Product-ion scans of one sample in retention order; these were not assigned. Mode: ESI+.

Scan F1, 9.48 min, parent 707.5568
+++ (over 50%) at m/z 707.546 704.493.
++ (10 to 50%) at m/z 705.488 704.995 365.138.
+ (up to 10%) at m/z 705.845 704.857 704.599 704.000 703.565 699.531 577.568 487.806 366.137 338.732 327.768 251.191 173.150.

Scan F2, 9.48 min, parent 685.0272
+++ (over 50%) at m/z 233.175 231.196 173.154 117.090 115.112.
++ (10 to 50%) at m/z 407.298 385.799 356.781 347.279 327.759 301.223 299.238 298.742 291.216 289.236 269.719 175.132 174.158.

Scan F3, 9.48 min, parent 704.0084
+++ (over 50%) at m/z 365.135.
++ (10 to 50%) at m/z 702.026 701.488 700.496 700.346 699.994 696.159 667.622 510.907 444.351 366.142 338.227 309.203 289.235 246.234 227.202 205.114 115.111.

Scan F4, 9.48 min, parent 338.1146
+++ (over 50%) at m/z 189.058 184.893 163.913.

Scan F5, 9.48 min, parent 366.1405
+++ (over 50%) at m/z 366.139.
++ (10 to 50%) at m/z 243.098.
+ (up to 10%) at m/z 364.229 319.304 275.297 273.249 244.848 214.968 177.014 145.957.

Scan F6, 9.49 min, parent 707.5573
+++ (over 50%) at m/z 707.547 365.136.
++ (10 to 50%) at m/z 705.497 704.999 704.496 703.994 699.533 366.140 173.153.
+ (up to 10%) at m/z 704.928 699.036 697.666 386.297 367.133 231.188 200.947 117.089 115.110.

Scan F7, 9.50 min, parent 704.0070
+++ (over 50%) at m/z 365.135.
++ (10 to 50%) at m/z 701.483 700.497 699.990 696.999 115.109.
+ (up to 10%) at m/z 700.990 700.054 697.871 694.744 674.787 489.398 310.200 309.275 275.888 262.885 251.166 118.103.

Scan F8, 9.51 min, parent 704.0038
+++ (over 50%) at m/z 699.999 365.137.
++ (10 to 50%) at m/z 701.516 700.490 699.045 695.500 657.413 469.327 379.295 366.123 315.094 295.234 284.819 283.743 281.247 233.174 173.152 115.112.

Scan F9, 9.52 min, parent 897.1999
+++ (over 50%) at m/z 698.466 371.246 231.195 173.157 115.112 115.074.
++ (10 to 50%) at m/z 894.658 861.374 815.547 369.264 307.241 289.238 277.916 255.238 247.190 234.184 233.178 145.955.

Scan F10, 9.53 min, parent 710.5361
+++ (over 50%) at m/z 710.532 708.545 708.043 707.543 365.135.
++ (10 to 50%) at m/z 707.967 707.485 707.444 706.971 706.491 706.456 699.558 366.137 231.197 173.156.
+ (up to 10%) at m/z 367.141 340.036 175.133.

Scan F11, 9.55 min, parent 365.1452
+++ (over 50%) at m/z 244.106 243.098.
++ (10 to 50%) at m/z 363.358 294.964 195.131 192.948 165.127 165.085 151.092 129.989 107.965 105.038.

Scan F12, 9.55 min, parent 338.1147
+++ (over 50%) at m/z 301.891 199.136 184.891 156.138 141.108 135.122.

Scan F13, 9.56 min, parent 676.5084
+++ (over 50%) at m/z 365.136.
++ (10 to 50%) at m/z 672.480 366.140 337.103 284.273 232.188 228.205 175.132 173.153 115.114 107.972.
+ (up to 10%) at m/z 620.450 458.996 269.254 255.161 227.199 173.121 135.006.

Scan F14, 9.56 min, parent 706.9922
+++ (over 50%) at m/z 704.500 703.996 365.135.
++ (10 to 50%) at m/z 705.000 366.140 173.152.
+ (up to 10%) at m/z 703.786 699.521 671.347 607.397 463.672 445.719 369.788 290.189 280.184 253.218 235.186 199.145.

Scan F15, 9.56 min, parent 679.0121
+++ (over 50%) at m/z 365.136.
++ (10 to 50%) at m/z 679.008 677.129 407.293 366.135 338.115 337.103 173.156 117.088 115.110.
+ (up to 10%) at m/z 632.727 505.346 430.290 367.142 336.759 269.728 261.205 175.131.

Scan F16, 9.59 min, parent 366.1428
+++ (over 50%) at m/z 365.136.
++ (10 to 50%) at m/z 366.140.
+ (up to 10%) at m/z 365.254.

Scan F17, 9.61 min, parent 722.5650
+++ (over 50%) at m/z 720.631 715.135 715.045 714.030 705.509 640.427 389.264 175.128 173.152 115.111 115.076.
++ (10 to 50%) at m/z 714.863 714.531 378.869 234.187 184.887 117.096 107.967.

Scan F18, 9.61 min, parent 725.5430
+++ (over 50%) at m/z 723.052 722.548.
++ (10 to 50%) at m/z 723.556 723.509 722.325 429.283 291.223 231.194 117.092 115.112.
+ (up to 10%) at m/z 722.197 714.041 576.374 279.237 218.166 177.118 174.161 173.155.

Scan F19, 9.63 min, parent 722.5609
+++ (over 50%) at m/z 722.552.
++ (10 to 50%) at m/z 714.043 173.151 115.112.
+ (up to 10%) at m/z 720.498 719.509 715.063 714.869 714.538 555.657 429.291 371.241 370.293 297.280 283.260 231.188 165.089 117.087.

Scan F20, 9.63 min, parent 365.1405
+++ (over 50%) at m/z 365.136.
+ (up to 10%) at m/z 347.323 258.868 243.097 131.008.

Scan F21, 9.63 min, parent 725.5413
+++ (over 50%) at m/z 723.555 723.054 722.552.
++ (10 to 50%) at m/z 723.337 714.037 173.152 117.090.
+ (up to 10%) at m/z 723.442 722.320 714.610 714.549 641.489 554.154 543.377 405.313 233.172 116.113 115.113.

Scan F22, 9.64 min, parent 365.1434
+++ (over 50%) at m/z 243.098 151.093 124.938.
++ (10 to 50%) at m/z 363.215 164.079 118.081.

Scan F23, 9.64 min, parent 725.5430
+++ (over 50%) at m/z 725.533 723.557 723.055 722.554.
+ (up to 10%) at m/z 723.489 722.037 715.042 714.550 714.034 414.826 365.134 298.741 289.239 231.199 175.134 173.154 117.091 115.110.

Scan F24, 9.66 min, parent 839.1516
+++ (over 50%) at m/z 337.107 283.261 173.153.
++ (10 to 50%) at m/z 836.638 833.102 827.536 743.997 671.836 405.845 362.256 323.238 298.752 261.212 233.177 226.948 174.135 117.094 115.110.

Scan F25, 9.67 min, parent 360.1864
+++ (over 50%) at m/z 163.076.
++ (10 to 50%) at m/z 164.078 107.966 105.033.
+ (up to 10%) at m/z 337.960 190.900 123.941.

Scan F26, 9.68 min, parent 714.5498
+++ (over 50%) at m/z 173.153 115.112.
++ (10 to 50%) at m/z 712.864 711.894 711.565 711.227 385.795 377.195 347.284 298.737 291.209 289.238 269.718 243.173 233.173 231.196 174.158 117.090.

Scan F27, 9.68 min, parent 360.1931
+++ (over 50%) at m/z 163.075.
++ (10 to 50%) at m/z 164.076 107.968 105.035.
+ (up to 10%) at m/z 184.895 163.911 158.964 126.089 104.991.

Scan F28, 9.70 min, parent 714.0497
+++ (over 50%) at m/z 714.042.
++ (10 to 50%) at m/z 712.231 711.887 711.570 356.781 327.761 298.738 269.720 233.177 231.197 173.152 117.089 115.111.
+ (up to 10%) at m/z 711.515 452.844 330.744 328.270 301.222.

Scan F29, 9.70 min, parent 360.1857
+++ (over 50%) at m/z 163.075.
++ (10 to 50%) at m/z 107.966 105.034.
+ (up to 10%) at m/z 199.108 192.907 164.078 135.180 123.943 106.036.

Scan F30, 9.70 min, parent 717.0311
+++ (over 50%) at m/z 714.539 714.039 173.154.
++ (10 to 50%) at m/z 715.043 543.386 388.276 385.795 365.780 327.761 301.214 291.212 289.239 233.174 231.196 177.094 174.157 117.090 115.112.

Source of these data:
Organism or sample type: Homo sapiens
Mass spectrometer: maXis
Study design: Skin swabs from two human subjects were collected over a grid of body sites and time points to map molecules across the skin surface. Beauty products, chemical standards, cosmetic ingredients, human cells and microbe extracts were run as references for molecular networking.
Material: skin swab
Title: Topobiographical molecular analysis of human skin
